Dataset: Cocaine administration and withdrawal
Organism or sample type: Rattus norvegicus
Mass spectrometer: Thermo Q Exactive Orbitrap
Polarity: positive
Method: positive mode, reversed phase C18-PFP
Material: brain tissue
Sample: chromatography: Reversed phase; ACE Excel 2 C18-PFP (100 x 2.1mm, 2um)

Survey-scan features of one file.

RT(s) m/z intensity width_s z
170 805.8 2.8e4 7 -
170 868.0 5.8e4 2 -
170 806.9 5.6e4 5 -
170 751.6 3.9e4 4 -
170 760.1 3.7e4 5 -
170 775.9 3.6e4 2 -
170 774.7 3.6e4 3 -
170 484.7 2.9e4 2 -
170 737.5 2.8e4 3 -
171 594.3 7.3e4 4 -
171 595.1 6.6e4 5 -
171 700.3 3.6e4 6 -
171 592.0 1.2e5 2 -
171 546.8 9.0e4 2 1
171 829.7 4.8e4 4 -
171 658.0 4.5e4 3 -
171 664.8 3.4e4 2 -
171 684.0 3.0e4 4 -
171 649.5 3.0e4 2 -
171 461.3 2.9e4 5 -
171 722.9 2.7e4 4 -
172 822.3 9.0e4 5 1
172 760.5 8.7e4 2 -
172 669.4 8.4e4 4 -
172 500.6 7.3e4 3 -
172 314.2 7.0e4 2 -
172 646.3 6.6e4 4 -
172 888.1 6.5e4 3 1
172 445.2 6.4e4 2 1
172 605.6 6.3e4 2 1
172 693.1 5.7e4 8 -
172 507.9 5.4e4 2 -
172 830.1 4.8e4 4 -
172 728.5 4.0e4 3 -
172 611.0 3.6e4 6 -
172 457.0 3.0e4 3 -
172 729.2 3.0e4 5 -
172 560.3 2.9e4 3 -
172 602.7 2.7e4 2 -
172 726.2 2.7e4 2 -
172 508.9 5.3e4 2 -
172 834.9 4.5e4 3 -
172 670.8 4.4e4 4 -
172 829.0 4.4e4 5 -
172 721.4 4.3e4 4 -
172 662.2 4.0e4 4 -
172 456.6 3.8e4 2 -
172 840.1 3.8e4 8 -
172 115.2 3.7e4 46 -
172 842.6 3.7e4 6 -
172 936.8 3.3e4 5 -
172 627.7 3.0e4 2 1
172 598.5 2.9e4 3 -
172 631.7 2.6e4 2 -
172 625.0 6.0e4 4 -
172 860.1 5.5e4 2 -
172 661.5 3.5e4 3 -
172 684.8 3.4e4 3 -
172 726.8 3.3e4 3 -
172 644.5 2.9e4 7 -
172 886.6 2.8e4 3 -
172 847.8 2.8e4 4 -
173 529.1 8.6e4 3 -
173 679.1 6.9e4 3 -
173 617.1 6.5e4 2 1
173 831.9 6.3e4 3 1
173 859.0 6.2e4 5 -
173 821.6 5.8e4 4 -
173 670.2 5.4e4 3 -
173 634.1 5.4e4 5 -
173 824.7 5.4e4 4 -
173 674.0 4.7e4 2 -
173 834.1 4.6e4 4 -
173 716.7 4.2e4 2 -
173 681.6 4.1e4 3 -
173 659.6 4.1e4 3 -
173 809.6 3.4e4 4 -
173 841.9 3.2e4 4 -
173 694.0 2.9e4 3 -
173 844.7 2.9e4 4 -
173 468.5 8.9e4 3 -
173 775.2 7.8e4 2 -
173 821.1 5.6e4 3 -
173 645.4 5.1e4 4 -
173 768.5 5.0e4 4 -
173 687.1 4.9e4 6 -
173 849.3 4.2e4 4 -
173 374.2 3.7e4 2 -
173 868.6 3.4e4 4 -
173 998.0 3.1e4 3 -
174 851.8 8.9e4 4 -
174 490.6 8.2e4 2 -
174 373.1 7.3e4 4 -
174 831.5 6.8e4 2 -
174 656.4 6.7e4 4 -
174 892.1 5.9e4 4 -
174 853.3 5.7e4 4 -
174 894.9 4.8e4 3 1
174 849.8 4.5e4 5 -
174 999.5 4.3e4 4 -
